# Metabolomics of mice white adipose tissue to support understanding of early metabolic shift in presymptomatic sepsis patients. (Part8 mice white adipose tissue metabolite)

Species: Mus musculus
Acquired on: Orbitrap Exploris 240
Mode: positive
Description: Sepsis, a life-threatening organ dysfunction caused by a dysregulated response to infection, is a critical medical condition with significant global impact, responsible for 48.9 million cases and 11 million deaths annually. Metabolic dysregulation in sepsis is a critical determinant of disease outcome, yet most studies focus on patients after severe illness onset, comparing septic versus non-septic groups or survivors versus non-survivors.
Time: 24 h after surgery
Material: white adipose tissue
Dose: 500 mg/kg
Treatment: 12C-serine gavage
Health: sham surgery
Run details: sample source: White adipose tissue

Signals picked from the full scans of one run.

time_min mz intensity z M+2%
8.29 744.453 5.8e5 - -
8.29 788.479 4.6e5 - -
8.29 425.270 4.6e5 - -
8.29 290.209 2.6e5 - -
8.29 243.195 2.5e5 - -
8.29 685.436 1.9e5 - -
8.29 225.043 1.9e5 - -
8.30 700.427 5.0e5 - -
8.30 656.400 4.3e5 - -
8.30 612.374 4.0e5 - -
8.30 337.271 3.7e5 - -
8.30 128.071 1.2e5 - -
8.32 711.440 3.2e5 2 -
8.32 222.112 1.8e5 - -
8.33 185.154 5.2e5 - -
8.33 689.427 4.7e5 2 -
8.33 167.143 3.4e5 - -
8.33 567.364 2.9e5 - -
8.33 267.157 2.2e5 - -
8.33 115.039 1.4e5 - -
8.33 146.081 1.3e5 - -
8.34 149.132 2.4e5 - -
8.34 279.195 2.3e5 - -
8.34 121.101 1.7e5 - -
8.34 315.289 1.1e5 - -
8.34 99.080 8.1e4 - -
8.35 153.127 4.9e5 - -
8.35 244.227 1.8e5 - -
8.35 223.206 1.4e5 - -
8.35 265.156 1.4e5 - -
8.35 151.148 1.4e5 - -
8.35 100.112 1.2e5 - -
8.35 288.922 1.1e5 - -
8.35 285.206 1.0e5 - -
8.35 251.163 9.7e4 - -
8.35 520.333 8.8e4 - -
8.36 315.157 3.3e5 - -
8.36 353.266 2.9e5 - -
8.36 130.159 2.6e5 - -
8.36 460.781 2.3e5 - -
8.36 183.174 1.7e5 - -
8.36 725.521 1.5e5 - -
8.36 215.093 1.3e5 - -
8.36 248.900 9.9e4 - -
8.36 255.158 8.2e4 - -
8.37 221.117 6.1e5 - -
8.37 920.558 4.5e5 1 -
8.37 277.180 3.2e5 - -
8.37 964.585 3.1e5 - -
8.37 237.185 2.8e5 - -
8.37 438.769 2.4e5 - -
8.37 416.756 2.2e5 - -
8.37 450.825 1.6e5 - -
8.37 444.807 1.2e5 - -
8.37 512.795 1.1e5 - -
8.37 413.266 1.0e5 - -
8.37 332.860 1.0e5 - -
8.37 230.183 8.2e4 - -
8.37 193.122 7.9e4 - -
8.38 101.023 4.7e5 - -
8.38 269.173 4.3e5 - -
8.38 119.034 4.1e5 - -
8.38 253.141 2.8e5 - -
8.38 392.243 2.6e5 - -
8.38 307.248 2.6e5 - -
8.38 115.039 2.2e5 - -
8.38 394.743 1.9e5 - -
8.38 267.925 1.6e5 - -
8.38 157.086 1.6e5 - -
8.38 105.070 9.7e4 - -
8.38 139.075 8.2e4 - -
8.39 682.290 5.1e5 - -
8.39 436.269 3.8e5 - -
8.39 245.100 2.0e5 - -
8.39 392.288 9.8e4 - -
8.39 109.065 7.5e4 - -
8.40 298.877 1.2e5 - -
8.40 289.180 1.1e5 - -
8.41 367.257 4.8e5 - -
8.41 269.247 1.1e5 - -
8.41 280.162 1.1e5 - -
8.41 265.216 7.8e4 - -
8.43 297.204 5.8e5 - -
8.43 330.264 1.8e5 - -
8.43 281.117 1.3e5 - -
8.43 233.153 1.3e5 - -
8.43 228.232 1.2e5 - -
8.43 543.340 8.1e4 - -
8.43 127.075 6.6e4 - -
8.44 256.191 3.7e5 - -
8.44 330.227 3.4e5 - -
8.44 296.222 2.7e5 - -
8.44 86.060 2.6e5 - -
8.44 165.091 2.3e5 - -
8.44 335.220 1.6e5 - -
8.44 121.065 1.6e5 - -
8.44 216.196 1.6e5 - -
8.44 104.071 1.2e5 - -
8.45 183.102 4.8e5 - -
8.45 135.080 3.4e5 - -
8.45 295.227 2.5e5 - -
8.45 293.211 1.7e5 - -
8.45 277.216 1.3e5 - -
8.45 163.112 8.8e4 - -
8.45 175.090 8.5e4 - -
8.45 517.778 5.9e4 - -
8.46 368.301 4.3e5 - -
8.46 198.185 4.2e5 - -
8.46 265.180 2.0e5 - -
8.46 315.157 1.8e5 - -
8.46 311.221 1.2e5 - -
8.46 98.096 1.1e5 - -
8.46 128.107 9.8e4 - -
8.46 129.055 8.2e4 - -
8.46 521.328 7.6e4 - -
8.46 285.298 7.1e4 - -
8.47 289.194 2.5e5 - -
8.47 235.133 1.1e5 - -
8.47 221.190 7.7e4 - -
8.47 296.899 7.0e4 - -
8.48 165.055 4.3e5 - -
8.48 197.081 2.9e5 - -
8.48 307.248 2.6e5 - -
8.48 683.294 1.9e5 - -
8.48 131.961 1.2e5 - -
8.48 211.206 9.9e4 - -
8.48 179.107 9.9e4 - -
8.48 139.112 9.6e4 - -
8.48 287.269 7.0e4 - -
8.48 313.329 6.3e4 - -
8.48 119.086 5.7e4 - -
8.49 253.143 3.9e5 - -
8.49 70.073 7.5e4 - -
8.49 403.233 6.4e4 - -
8.50 240.232 4.1e5 - -
8.50 251.164 8.0e4 - -
8.50 246.862 7.7e4 - -
8.51 186.185 3.4e5 - -
8.51 293.175 1.7e5 - -
8.51 129.052 9.7e4 - -
8.51 207.159 7.3e4 - -
8.51 215.126 6.6e4 - -
8.52 263.222 5.1e5 - -
8.52 315.135 3.2e5 - -
8.52 450.771 1.5e5 - -
8.52 175.112 1.0e5 - -
8.52 528.767 7.9e4 - -
8.52 133.101 6.3e4 - -
8.54 320.243 4.1e5 - -
8.54 294.206 4.0e5 - -
8.54 327.253 1.4e5 - -
8.54 103.075 1.2e5 - -
8.54 215.164 1.0e5 - -
8.54 241.180 8.2e4 - -
8.54 726.023 8.0e4 - -
8.54 255.158 7.9e4 - -
8.54 143.070 7.8e4 - -
8.54 240.096 7.2e4 - -
8.54 88.022 6.8e4 - -
8.55 230.211 3.8e5 - -
8.55 367.246 1.8e5 - -
8.55 313.237 1.6e5 - -
8.55 565.567 9.4e4 - -
8.55 123.092 8.9e4 - -
8.55 184.133 5.8e4 - -
8.56 594.396 1.6e5 - -
8.56 309.242 1.2e5 - -
8.56 499.314 9.1e4 - -
8.56 200.128 9.0e4 - -
8.56 281.173 8.5e4 - -
8.56 193.143 7.9e4 - -
8.57 253.215 2.0e5 - -
8.57 339.216 1.2e5 - -
8.57 116.071 1.1e5 - -
8.57 366.865 9.0e4 - -
8.57 392.287 7.2e4 - -
8.57 193.122 6.9e4 - -
8.58 581.356 1.2e5 2 -
8.58 603.370 1.1e5 - -
8.58 344.280 8.5e4 - -
8.58 67.054 7.5e4 - -
8.58 237.148 6.5e4 - -
8.58 199.126 6.3e4 - -
8.59 559.343 1.2e5 - -
8.59 119.085 6.2e4 - -
8.60 241.216 2.1e5 - -
8.60 87.084 2.0e5 - -
8.60 703.507 1.4e5 2 -
8.60 537.329 1.2e5 - -
8.60 263.200 9.0e4 - -
8.60 399.235 8.5e4 - -
8.60 98.079 6.9e4 - -
8.60 441.297 6.9e4 - -
8.61 587.366 8.7e4 - -
8.61 313.330 7.9e4 - -
8.61 468.390 6.8e4 - -
8.61 153.127 6.8e4 - -
8.61 221.154 5.3e4 - -
8.62 87.084 2.1e5 - -
8.62 219.138 7.1e4 - -
